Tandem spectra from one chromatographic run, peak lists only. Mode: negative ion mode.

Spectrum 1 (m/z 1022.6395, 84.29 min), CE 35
M/Z: 339.2162 452.3973 680.5637 681.5618 986.6874 987.6130 1004.6572 1005.6152
RelativeIntensity: 54 71 238 158 159 145 999 972

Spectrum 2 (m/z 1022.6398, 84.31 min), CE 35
M/Z: 339.2498 452.4212 680.5306 681.6127 986.5846 987.6346 1004.6212 1005.6157
RelativeIntensity: 64 71 224 127 142 112 999 761

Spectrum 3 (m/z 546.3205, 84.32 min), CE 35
M/Z: 279.2632
RelativeIntensity: 999

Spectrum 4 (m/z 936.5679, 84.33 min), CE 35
M/Z: 339.2822 452.4427 594.4852 595.5144 794.5523 900.5334 901.5745 918.5366 919.5709
RelativeIntensity: 83 85 192 127 43 144 143 953 999

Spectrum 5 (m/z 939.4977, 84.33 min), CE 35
M/Z: 595.5472 596.5528 791.3665 809.6327 833.3408 851.3745 893.2796 902.5098 920.5802 921.6685
RelativeIntensity: 72 86 67 67 89 865 458 138 999 215

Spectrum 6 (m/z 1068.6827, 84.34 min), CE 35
M/Z: 452.4941 726.5929 824.5125 836.4875 1032.7025 1050.6951
RelativeIntensity: 61 63 58 106 94 999

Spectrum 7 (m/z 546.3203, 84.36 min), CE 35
M/Z: 279.2554
RelativeIntensity: 999

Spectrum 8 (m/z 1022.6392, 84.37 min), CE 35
M/Z: 339.3630 452.4079 680.5588 681.6198 986.5872 987.6862 1004.6400 1005.6304
RelativeIntensity: 64 54 217 159 114 148 999 936

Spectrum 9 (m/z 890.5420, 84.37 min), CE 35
M/Z: 293.2943 323.2789 741.5201 767.5563 794.5764 812.4763 826.5899 830.3452 844.3012 872.4872
RelativeIntensity: 424 157 864 177 201 319 591 999 423 179

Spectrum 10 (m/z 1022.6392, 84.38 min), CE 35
M/Z: 340.3004 453.4394 680.6405 681.6526 682.6042 987.4802 988.7812 1005.6199 1006.6062
RelativeIntensity: 43 56 85 154 99 60 147 558 999

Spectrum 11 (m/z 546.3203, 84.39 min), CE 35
M/Z: 279.2529 280.3351
RelativeIntensity: 999 170

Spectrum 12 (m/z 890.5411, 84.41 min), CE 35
M/Z: 293.2913 295.3106 445.1457 741.5832 812.6299 826.5263 830.4683 844.7633 852.6167 872.5143
RelativeIntensity: 430 132 102 626 151 326 999 85 105 161

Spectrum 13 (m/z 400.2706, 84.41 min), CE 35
M/Z: 127.9177 170.0143 188.0150 271.2407 356.2729 364.1734 370.3544 382.3433
RelativeIntensity: 822 379 87 853 908 80 79 999

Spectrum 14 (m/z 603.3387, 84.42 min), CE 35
M/Z: 279.3333 323.0795 341.3374 558.2289 585.4123
RelativeIntensity: 999 606 69 59 53

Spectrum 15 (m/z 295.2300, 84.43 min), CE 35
M/Z: 251.2234 277.2768
RelativeIntensity: 999 859

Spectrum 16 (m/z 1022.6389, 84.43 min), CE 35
M/Z: 680.5250 681.5883 682.5450 988.7205 1005.5110 1006.5942
RelativeIntensity: 41 96 87 138 251 999

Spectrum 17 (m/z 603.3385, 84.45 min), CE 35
M/Z: 279.2787 323.2077 341.1742 567.3199
RelativeIntensity: 999 931 106 41

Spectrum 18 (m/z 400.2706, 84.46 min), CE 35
M/Z: 128.0050 170.0342 187.9686 271.2864 364.3940 382.2909
RelativeIntensity: 759 386 78 838 56 999

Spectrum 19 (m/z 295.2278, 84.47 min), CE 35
M/Z: 251.3149 277.2209
RelativeIntensity: 999 861

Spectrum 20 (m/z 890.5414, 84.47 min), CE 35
M/Z: 293.2223 295.2552 741.3986 794.6152 812.6353 826.5052 830.4506 844.1740 871.5035 872.6069
RelativeIntensity: 255 226 642 180 256 311 999 334 246 217

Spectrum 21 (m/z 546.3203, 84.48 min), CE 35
M/Z: 279.2539 280.3275
RelativeIntensity: 999 256

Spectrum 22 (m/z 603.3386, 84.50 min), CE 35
M/Z: 279.2821 323.1716 341.2538 585.0317
RelativeIntensity: 999 683 71 53

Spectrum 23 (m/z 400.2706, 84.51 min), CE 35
M/Z: 127.9107 170.0664 188.0229 271.2169 356.3330 364.2636 382.2713
RelativeIntensity: 768 337 98 799 313 72 999

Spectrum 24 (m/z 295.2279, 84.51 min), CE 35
M/Z: 251.2248 277.2387
RelativeIntensity: 999 900

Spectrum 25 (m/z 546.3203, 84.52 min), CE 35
M/Z: 279.2667
RelativeIntensity: 999

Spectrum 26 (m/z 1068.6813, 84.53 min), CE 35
M/Z: 726.6070 836.5277 854.5686 1032.6036 1050.5939
RelativeIntensity: 105 65 43 94 999

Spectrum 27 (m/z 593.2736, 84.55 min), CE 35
M/Z: 241.0543 255.3024 277.2875 315.1569 337.2630 413.2689 477.4028
RelativeIntensity: 396 47 999 404 42 464 41

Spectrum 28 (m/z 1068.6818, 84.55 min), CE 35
M/Z: 726.5251 1032.6934 1050.6813
RelativeIntensity: 58 81 999

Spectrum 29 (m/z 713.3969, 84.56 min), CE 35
M/Z: 397.2301 667.2471 669.4546 694.8566
RelativeIntensity: 130 999 40 48

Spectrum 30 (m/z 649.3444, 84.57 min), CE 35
M/Z: 343.3362 365.2549 411.2411 431.3044 449.4594 602.8738 603.4963 604.8550 631.3503 632.6608
RelativeIntensity: 121 126 108 147 94 376 999 184 375 172

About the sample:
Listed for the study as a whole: food metagenome, blank sample
Instrument: LTQ-FT (Thermo Fisher Scientific)
This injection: organism: food metagenome; food: Natto
Study: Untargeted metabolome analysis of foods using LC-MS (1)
